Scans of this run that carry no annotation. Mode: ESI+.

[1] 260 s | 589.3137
(87.044,1) (89.060,2)
(133.086,3) (137.060,1)
(155.070,1) (177.112,1)
(181.048,1) (217.106,1)
(243.122,1) (245.116,1)
(261.130,1) (305.157,1)
(349.185,1) (393.211,2)
(437.238,1) (481.266,1)
(564.290,1) (586.303,12)
(586.804,7) (587.306,3)
(587.809,1) (589.312,100)

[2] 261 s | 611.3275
(89.060,2) (111.044,1)
(133.087,3) (155.070,1)
(177.113,1) (217.105,1)
(261.132,1) (305.159,1)
(343.168,1) (344.174,1)
(349.185,1) (393.212,2)
(437.238,2) (481.259,1)
(586.304,1) (608.317,13)
(608.819,7) (609.319,5)
(609.825,1) (611.326,100)

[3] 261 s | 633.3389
(133.087,4) (166.087,3)
(319.165,2) (343.167,62)
(344.170,10) (510.224,3)
(511.236,3) (630.330,10)
(630.831,5) (631.333,4)
(633.339,100)

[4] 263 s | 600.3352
(87.042,13) (89.061,44)
(133.087,36) (177.112,13)
(181.051,14) (217.104,18)
(261.133,21) (301.102,14)
(305.160,28) (323.152,15)
(341.148,28) (349.185,42)
(357.113,43) (375.124,59)
(376.126,19) (393.213,50)
(394.214,17) (437.235,56)
(481.264,48) (525.289,32)
(597.362,100) (598.364,40)

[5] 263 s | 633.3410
(89.060,2) (133.086,2)
(166.088,2) (177.113,1)
(194.083,1) (301.155,2)
(305.156,1) (319.165,1)
(343.167,18) (344.174,18)
(345.178,2) (349.186,1)
(393.210,1) (437.237,1)
(469.258,4) (481.263,1)
(512.239,3) (630.331,10)
(630.831,7) (631.332,4)
(631.835,1) (633.339,100)

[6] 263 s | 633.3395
(89.060,2) (133.086,2)
(177.112,1) (261.131,1)
(305.158,1) (343.167,15)
(344.174,23) (345.176,3)
(349.185,1) (393.210,1)
(437.239,1) (469.258,4)
(481.262,1) (512.239,3)
(630.331,11) (630.832,7)
(631.334,3) (633.338,100)

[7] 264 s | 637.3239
(343.167,42) (344.174,100)
(345.177,18) (469.258,19)
(470.264,6) (512.240,11)
(513.242,5) (633.342,4)
(633.841,88) (634.342,58)
(634.843,17) (635.342,6)
(637.325,40)

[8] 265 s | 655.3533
(89.061,2) (133.087,3)
(155.070,1) (177.113,1)
(205.050,1) (261.131,1)
(305.159,1) (349.184,1)
(393.210,1) (429.153,1)
(437.240,1) (481.259,1)
(525.288,1) (630.330,1)
(652.342,11) (652.846,7)
(653.346,4) (653.849,1)
(655.352,100)

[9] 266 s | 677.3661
(89.060,5) (133.087,4)
(155.070,1) (177.115,2)
(235.093,1) (251.127,2)
(261.130,1) (305.157,1)
(335.184,4) (349.184,2)
(351.178,3) (351.217,2)
(365.193,1) (367.210,4)
(393.212,1) (437.238,2)
(481.264,2) (674.354,10)
(674.857,6) (675.356,4)
(675.857,1) (677.366,100)

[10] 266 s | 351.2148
(148.076,4) (164.070,4)
(235.095,67) (236.098,6)
(251.128,3) (277.104,13)
(293.137,6) (333.166,4)
(333.207,13) (349.165,21)
(349.198,13) (351.215,100)

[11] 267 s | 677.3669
(89.061,3) (133.087,4)
(177.113,1) (235.096,2)
(293.139,1) (305.157,1)
(335.185,2) (341.147,1)
(349.189,1) (351.178,4)
(351.214,5) (352.217,1)
(367.210,2) (393.211,1)
(437.238,1) (481.266,1)
(525.292,1) (674.358,9)
(674.858,7) (675.230,1)
(675.360,4) (677.365,100)

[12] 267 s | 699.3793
(89.060,2) (133.086,5)
(177.112,2) (181.051,1)
(235.098,2) (251.125,2)
(305.160,1) (311.082,1)
(335.186,2) (351.178,3)
(351.214,2) (367.210,4)
(368.218,1) (393.213,3)
(437.235,2) (481.262,2)
(525.289,2) (696.371,9)
(696.872,7) (697.374,5)
(697.872,2) (699.378,100)

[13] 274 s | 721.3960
(89.061,20) (133.086,32)
(137.059,14) (151.039,9)
(177.114,11) (181.049,42)
(182.056,11) (314.105,34)
(315.105,14) (316.119,15)
(351.182,11) (439.187,41)
(440.189,15) (466.149,11)
(467.162,26) (472.211,12)
(473.216,17) (591.233,69)
(592.239,28) (718.376,9)
(718.884,9) (721.390,100)

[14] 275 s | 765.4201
(133.088,5) (177.114,2)
(181.052,2) (193.088,1)
(335.186,2) (351.171,2)
(351.219,2) (379.212,2)
(383.205,2) (393.209,2)
(405.186,1) (419.240,1)
(423.207,2) (435.230,3)
(435.273,2) (437.246,4)
(481.263,2) (569.318,2)
(762.404,10) (762.907,6)
(763.404,4) (765.418,100)

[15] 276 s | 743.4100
(89.062,10) (133.086,25)
(177.113,12) (205.048,10)
(211.132,7) (303.086,8)
(335.183,10) (346.261,9)
(352.225,7) (383.207,15)
(399.162,9) (399.224,7)
(405.192,9) (407.200,9)
(449.212,7) (740.227,14)
(740.311,10) (740.401,18)
(740.896,7) (741.250,12)
(741.315,8) (743.403,100)

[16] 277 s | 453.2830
(193.133,4) (251.125,3)
(335.150,4) (433.220,4)
(433.257,6) (435.274,3)
(450.248,4) (451.235,42)
(451.267,67) (453.283,100)

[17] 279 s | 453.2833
(335.147,6) (433.254,10)
(435.273,8) (450.254,4)
(451.236,48) (451.268,85)
(453.283,100)

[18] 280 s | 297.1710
(83.086,14) (110.060,17)
(124.076,15) (125.084,13)
(126.091,25) (136.076,23)
(164.071,22) (180.103,8)
(197.059,12) (199.075,8)
(211.077,31) (211.124,42)
(212.132,19) (224.133,7)
(225.140,25) (226.145,9)
(269.130,21) (270.137,22)
(271.146,20) (283.147,19)
(285.161,100) (286.163,17)

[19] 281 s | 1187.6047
(468.249,5) (469.258,4)
(591.318,10) (592.324,5)
(593.335,100) (594.337,38)
(595.341,9)

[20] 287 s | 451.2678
(125.096,3) (167.068,3)
(181.052,4) (191.105,5)
(235.094,3) (249.147,4)
(251.092,3) (251.126,3)
(257.115,4) (289.142,5)
(293.137,3) (335.147,8)
(335.185,9) (377.196,3)
(430.334,3) (431.242,4)
(433.219,6) (433.259,10)
(435.267,7) (449.217,23)
(449.253,49) (451.268,100)

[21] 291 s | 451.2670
(110.072,7) (123.082,3)
(125.097,5) (151.077,5)
(156.076,5) (191.105,7)
(227.128,4) (249.148,4)
(251.126,5) (293.136,3)
(333.170,4) (335.148,8)
(335.185,23) (336.186,6)
(393.189,3) (393.228,6)
(406.309,4) (430.328,4)
(433.255,9) (449.222,24)
(449.252,52) (451.268,100)

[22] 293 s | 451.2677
(110.072,5) (123.081,3)
(156.079,6) (167.069,3)
(177.092,3) (191.106,7)
(249.149,4) (251.126,11)
(277.137,3) (295.153,4)
(309.166,3) (333.167,3)
(335.148,7) (335.185,11)
(393.227,7) (406.306,4)
(431.238,3) (433.260,9)
(448.242,4) (449.218,23)
(449.253,44) (451.268,100)

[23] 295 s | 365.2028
(95.086,7) (135.070,9)
(136.076,9) (138.091,22)
(148.077,71) (152.071,12)
(164.071,6) (166.087,100)
(167.074,6) (167.091,9)
(194.082,35) (195.101,6)
(222.112,7) (229.135,13)
(231.151,30) (240.118,7)
(257.131,20) (259.145,13)
(273.160,10) (299.137,7)
(363.179,17) (363.214,61)

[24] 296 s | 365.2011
(123.082,14) (134.057,20)
(135.067,13) (138.093,21)
(148.076,88) (165.090,14)
(166.087,97) (167.090,14)
(194.083,24) (209.116,16)
(222.117,15) (229.132,33)
(231.149,34) (240.122,15)
(244.125,16) (245.126,14)
(257.129,87) (258.133,27)
(259.145,20) (299.140,31)
(363.180,25) (363.213,100)

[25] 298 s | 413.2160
(95.086,7) (99.043,6)
(105.069,10) (107.087,6)
(119.084,6) (123.081,9)
(126.091,6) (135.081,6)
(149.096,11) (153.092,6)
(155.105,6) (167.073,6)
(175.114,7) (211.097,13)
(221.119,6) (253.104,6)
(393.222,6) (410.223,8)
(410.259,14) (411.200,12)
(411.239,30) (413.217,100)

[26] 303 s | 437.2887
(144.045,6) (417.259,4)
(419.277,10) (434.222,4)
(434.263,4) (435.237,84)
(435.271,62) (437.288,100)

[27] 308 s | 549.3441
(299.177,86) (300.184,100)
(301.188,20) (424.261,15)
(425.268,21) (426.273,7)
(547.293,7) (547.329,9)
(549.344,38)

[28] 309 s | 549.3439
(125.096,5) (251.126,6)
(265.141,5) (299.177,89)
(300.184,100) (301.188,19)
(309.170,8) (335.149,7)
(335.186,10) (423.257,5)
(424.263,14) (425.269,19)
(426.272,11) (433.221,8)
(435.234,13) (491.260,6)
(493.268,9) (531.298,6)
(533.310,9) (547.287,39)
(547.357,27) (549.337,69)

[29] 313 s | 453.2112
(209.080,5) (235.095,7)
(251.126,15) (291.159,5)
(309.168,16) (335.184,11)
(393.225,4) (433.257,13)
(450.256,8) (451.268,100)
(453.211,87)

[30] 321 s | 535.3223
(191.105,4) (249.111,3)
(249.146,3) (251.126,5)
(291.163,4) (307.152,3)
(309.167,6) (335.184,4)
(377.194,3) (379.213,4)
(393.197,3) (419.205,6)
(419.245,13) (420.251,3)
(421.255,4) (477.250,4)
(517.318,5) (519.325,4)
(532.290,6) (532.342,3)
(533.305,46) (535.324,100)

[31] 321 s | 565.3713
(351.178,5) (447.275,4)
(562.340,9) (563.357,79)
(565.372,100)

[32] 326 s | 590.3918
(125.097,22) (160.134,35)
(171.103,19) (196.134,22)
(227.129,95) (229.145,33)
(245.140,56) (265.146,19)
(343.169,20) (344.169,16)
(377.194,17) (379.212,30)
(391.208,20) (399.239,46)
(435.237,24) (475.229,16)
(477.250,16) (535.287,20)
(537.335,20) (587.288,23)
(587.320,24) (590.390,100)

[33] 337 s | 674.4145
(97.102,4) (125.097,6)
(157.088,5) (171.103,9)
(177.055,5) (189.113,6)
(197.118,5) (201.117,5)
(209.116,5) (215.129,15)
(227.127,6) (245.139,5)
(353.191,4) (371.207,4)
(427.236,5) (548.242,5)
(597.325,5) (615.334,8)
(671.329,10) (671.368,11)
(672.363,7) (674.413,100)

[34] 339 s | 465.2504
(109.066,6) (123.043,8)
(135.081,7) (145.101,7)
(191.107,8) (209.117,6)
(225.111,9) (249.111,32)
(265.142,6) (287.142,8)
(305.137,11) (307.157,6)
(347.180,7) (349.203,8)
(351.180,5) (405.227,6)
(419.239,6) (445.258,6)
(462.261,7) (462.325,10)
(463.268,100) (465.249,90)

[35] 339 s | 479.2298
(107.087,8) (123.043,17)
(125.097,11) (149.095,7)
(151.111,7) (177.089,10)
(193.122,6) (249.151,7)
(263.126,7) (265.140,9)
(287.133,6) (321.171,7)
(335.189,9) (365.195,9)
(401.225,6) (423.237,8)
(459.246,6) (476.272,14)
(477.249,64) (477.281,100)
(477.361,9) (479.227,66)

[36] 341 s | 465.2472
(105.070,6) (123.041,7)
(125.096,8) (145.100,7)
(153.092,6) (159.119,7)
(165.089,8) (195.100,8)
(225.110,9) (249.109,14)
(249.147,6) (321.168,6)
(347.181,11) (349.202,6)
(351.184,7) (405.227,9)
(419.242,8) (445.264,11)
(449.254,6) (462.253,9)
(463.269,100) (465.251,58)

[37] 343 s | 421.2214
(123.045,4) (211.095,5)
(233.116,15) (249.147,4)
(403.286,4) (418.243,6)
(419.242,100) (421.223,20)

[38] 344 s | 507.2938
(107.086,5) (119.086,6)
(123.043,5) (125.097,5)
(145.102,4) (159.117,5)
(163.110,5) (181.088,4)
(213.167,4) (307.150,4)
(321.167,5) (333.203,5)
(351.179,6) (367.213,4)
(389.193,7) (433.263,5)
(435.268,5) (487.263,5)
(504.304,22) (505.285,66)
(505.315,100) (507.293,57)

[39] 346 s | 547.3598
(123.043,3) (125.097,3)
(153.088,3) (165.092,4)
(207.101,5) (249.109,3)
(251.128,6) (265.145,3)
(309.169,3) (333.174,3)
(335.184,17) (349.162,4)
(349.197,3) (351.216,3)
(377.194,4) (393.218,3)
(433.260,4) (435.241,3)
(529.322,3) (544.338,4)
(545.347,42) (547.362,100)

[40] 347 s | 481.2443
(107.086,9) (109.067,13)
(119.087,8) (125.098,17)
(133.101,11) (137.059,10)
(145.103,12) (151.115,7)
(159.116,8) (163.113,12)
(165.093,8) (175.114,15)
(189.128,7) (271.160,8)
(293.140,10) (351.211,8)
(433.228,8) (478.247,10)
(478.284,18) (478.328,11)
(479.269,100) (481.246,49)

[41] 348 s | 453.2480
(121.102,9) (124.089,5)
(133.102,6) (147.115,5)
(163.111,7) (165.091,7)
(175.112,6) (209.116,19)
(211.096,10) (225.080,5)
(227.131,7) (265.143,9)
(267.120,6) (335.188,7)
(351.215,7) (391.245,8)
(393.229,6) (433.258,13)
(450.252,13) (450.292,7)
(451.268,100) (453.250,74)

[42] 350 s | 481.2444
(107.085,5) (127.111,4)
(137.061,5) (149.096,5)
(151.112,5) (153.090,5)
(161.098,4) (163.074,8)
(163.112,8) (165.090,4)
(173.134,5) (181.084,6)
(209.118,9) (219.102,6)
(223.095,6) (249.147,4)
(267.160,4) (461.249,6)
(478.248,4) (478.286,11)
(479.276,37) (481.243,100)

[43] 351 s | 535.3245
(104.108,8) (184.074,31)
(191.105,11) (193.121,6)
(249.148,14) (251.122,6)
(309.171,9) (319.153,9)
(333.166,6) (335.186,16)
(349.201,6) (377.195,7)
(393.224,11) (419.243,33)
(420.248,10) (433.256,7)
(477.285,15) (518.321,9)
(532.298,7) (532.371,6)
(533.307,74) (535.325,100)

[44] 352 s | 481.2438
(109.064,9) (121.067,10)
(123.044,15) (125.097,15)
(131.085,17) (133.101,11)
(135.083,13) (147.080,12)
(151.111,12) (163.110,11)
(177.091,11) (193.085,10)
(209.117,11) (227.068,10)
(239.130,11) (245.071,10)
(437.214,17) (461.250,10)
(478.288,23) (479.269,97)
(479.294,100) (481.244,93)

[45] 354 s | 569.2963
(125.098,6) (139.075,5)
(145.104,4) (171.102,3)
(197.080,3) (211.095,7)
(227.130,7) (235.134,3)
(245.138,6) (251.127,15)
(267.121,4) (381.191,16)
(382.193,4) (395.205,8)
(409.186,5) (409.219,8)
(565.377,4) (566.309,6)
(566.376,63) (567.315,25)
(567.372,22) (569.296,100)

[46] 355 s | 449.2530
(107.087,5) (119.086,7)
(135.080,6) (141.068,5)
(163.077,8) (165.089,5)
(175.073,6) (204.043,6)
(235.092,6) (264.161,5)
(305.176,5) (335.185,6)
(349.203,6) (351.183,7)
(351.215,7) (363.218,9)
(379.252,6) (391.250,5)
(433.259,8) (446.260,11)
(447.273,100) (449.252,71)

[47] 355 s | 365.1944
(119.088,20) (121.067,15)
(121.100,12) (123.039,14)
(125.062,11) (125.095,14)
(135.079,12) (137.098,18)
(147.080,19) (149.097,16)
(151.073,13) (167.067,20)
(173.133,15) (209.082,13)
(219.140,11) (245.073,12)
(249.151,15) (271.148,14)
(309.140,12) (363.177,27)
(363.215,35) (365.197,100)

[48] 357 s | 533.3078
(109.068,10) (125.097,12)
(171.105,9) (184.074,14)
(191.105,9) (193.122,10)
(249.149,21) (291.161,11)
(293.133,9) (307.153,11)
(309.168,18) (319.153,11)
(335.186,12) (355.214,10)
(393.225,28) (417.228,9)
(419.242,17) (517.326,11)
(530.310,10) (531.294,66)
(531.362,47) (533.311,100)

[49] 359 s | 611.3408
(125.099,10) (153.093,13)
(157.101,8) (166.094,12)
(191.105,9) (223.133,8)
(227.127,11) (245.071,9)
(245.135,10) (266.150,11)
(293.135,11) (351.183,9)
(353.195,11) (369.195,9)
(369.225,11) (425.150,12)
(439.165,11) (451.231,8)
(608.322,21) (608.383,17)
(609.332,86) (611.340,100)

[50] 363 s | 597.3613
(125.096,4) (149.097,4)
(167.106,3) (171.103,3)
(193.123,3) (205.122,3)
(208.105,2) (227.131,8)
(293.172,3) (335.186,3)
(336.189,3) (351.184,3)
(379.209,9) (397.219,3)
(411.172,3) (437.252,3)
(439.232,3) (479.256,2)
(577.329,3) (594.339,13)
(595.346,49) (597.362,100)

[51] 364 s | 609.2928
(107.086,4) (123.044,4)
(125.098,4) (209.080,14)
(211.097,5) (227.131,8)
(267.122,4) (293.139,5)
(309.172,4) (367.208,4)
(421.189,12) (422.190,4)
(423.203,19) (424.203,5)
(435.203,9) (567.283,4)
(593.324,6) (606.300,4)
(606.354,9) (606.406,12)
(607.344,35) (609.292,100)

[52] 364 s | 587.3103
(109.101,8) (123.082,14)
(125.097,23) (139.077,8)
(153.091,14) (171.104,17)
(189.114,11) (213.113,15)
(227.129,44) (228.134,8)
(245.140,15) (381.199,6)
(383.216,9) (395.209,8)
(396.209,12) (397.218,8)
(399.202,13) (410.224,9)
(415.221,6) (569.297,11)
(584.316,100) (585.319,51)

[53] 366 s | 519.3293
(149.095,4) (153.091,4)
(163.114,3) (183.108,4)
(191.103,3) (291.157,3)
(319.155,3) (319.191,4)
(333.206,4) (335.190,4)
(361.198,3) (363.217,14)
(377.232,4) (403.209,4)
(419.239,4) (449.257,3)
(503.332,3) (516.278,4)
(516.375,3) (517.281,42)
(517.317,48) (519.329,100)

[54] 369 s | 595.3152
(123.081,3) (193.123,3)
(209.080,15) (227.131,4)
(237.114,3) (265.144,3)
(277.141,3) (335.184,4)
(377.195,7) (378.202,3)
(379.214,4) (407.206,12)
(408.212,4) (409.221,14)
(421.223,3) (435.205,7)
(435.266,4) (477.246,3)
(592.326,8) (592.350,8)
(593.336,32) (595.312,100)

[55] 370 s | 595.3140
(123.042,5) (165.092,5)
(191.107,5) (193.122,5)
(209.079,17) (209.117,5)
(227.129,5) (249.149,5)
(335.183,6) (351.179,5)
(377.198,15) (379.210,10)
(407.204,11) (408.210,5)
(409.224,15) (435.199,9)
(435.239,11) (477.251,6)
(535.292,6) (592.345,13)
(593.332,66) (595.314,100)

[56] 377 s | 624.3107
(477.992,4) (540.008,11)
(622.031,100)

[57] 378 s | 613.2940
(125.096,18) (167.072,9)
(171.103,21) (189.113,8)
(191.109,9) (193.087,7)
(209.117,10) (227.060,9)
(227.129,46) (245.073,19)
(263.083,16) (283.083,11)
(301.098,15) (425.186,81)
(426.188,18) (453.181,24)
(455.222,7) (471.190,12)
(593.336,9) (610.364,26)
(611.341,100) (613.298,62)

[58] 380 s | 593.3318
(107.086,11) (125.096,10)
(145.101,8) (163.073,8)
(183.100,8) (193.120,10)
(227.130,27) (249.149,9)
(275.126,16) (333.208,8)
(335.185,9) (349.198,8)
(375.179,7) (377.195,12)
(379.212,8) (409.222,25)
(417.231,11) (435.240,8)
(437.207,13) (590.365,19)
(591.346,82) (593.333,100)

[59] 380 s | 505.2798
(107.086,4) (109.065,5)
(119.085,5) (125.096,7)
(135.079,4) (167.106,5)
(191.108,5) (209.118,6)
(227.132,5) (317.174,31)
(319.189,4) (335.186,6)
(363.215,7) (437.196,16)
(438.198,5) (447.272,4)
(487.290,4) (502.283,8)
(502.330,5) (503.299,100)
(505.281,53)

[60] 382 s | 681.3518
(123.079,2) (125.097,3)
(171.103,2) (177.056,3)
(191.105,2) (211.096,4)
(227.129,5) (245.142,2)
(267.122,11) (268.127,2)
(397.222,1) (437.201,12)
(438.201,5) (453.185,2)
(455.226,1) (493.244,12)
(494.245,5) (647.307,2)
(678.395,4) (679.279,1)
(679.399,9) (681.349,100)

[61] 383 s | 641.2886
(125.097,10) (171.101,6)
(191.108,6) (227.059,13)
(227.130,79) (228.137,11)
(245.071,16) (263.083,17)
(283.082,5) (301.099,14)
(397.156,10) (415.168,7)
(437.199,6) (453.182,97)
(454.187,33) (455.184,5)
(471.191,28) (472.195,8)
(637.377,5) (638.375,14)
(639.343,30) (641.288,100)

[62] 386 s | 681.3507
(123.043,10) (123.117,4)
(125.097,7) (171.105,6)
(189.110,5) (191.142,4)
(211.094,5) (227.129,13)
(249.147,5) (263.082,5)
(267.125,9) (275.208,4)
(321.202,4) (349.196,4)
(437.217,11) (455.224,6)
(493.242,14) (493.314,5)
(678.380,16) (679.373,41)
(679.452,32) (681.349,100)

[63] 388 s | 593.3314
(125.099,12) (137.061,41)
(151.076,13) (165.091,14)
(171.104,11) (175.077,12)
(205.049,12) (227.128,14)
(245.141,18) (265.148,16)
(275.129,14) (277.144,12)
(291.159,11) (353.197,13)
(377.197,23) (409.223,18)
(417.227,12) (590.338,23)
(590.370,28) (591.318,83)
(591.349,94) (593.336,100)

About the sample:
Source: Homo sapiens
Acquired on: maXis
Preparation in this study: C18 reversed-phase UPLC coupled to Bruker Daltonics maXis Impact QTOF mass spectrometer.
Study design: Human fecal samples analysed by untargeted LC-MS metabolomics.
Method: C18 reversed-phase UPLC, Bruker maXis Impact QTOF
Material: feces
Dataset: ONR - Human- QTOF
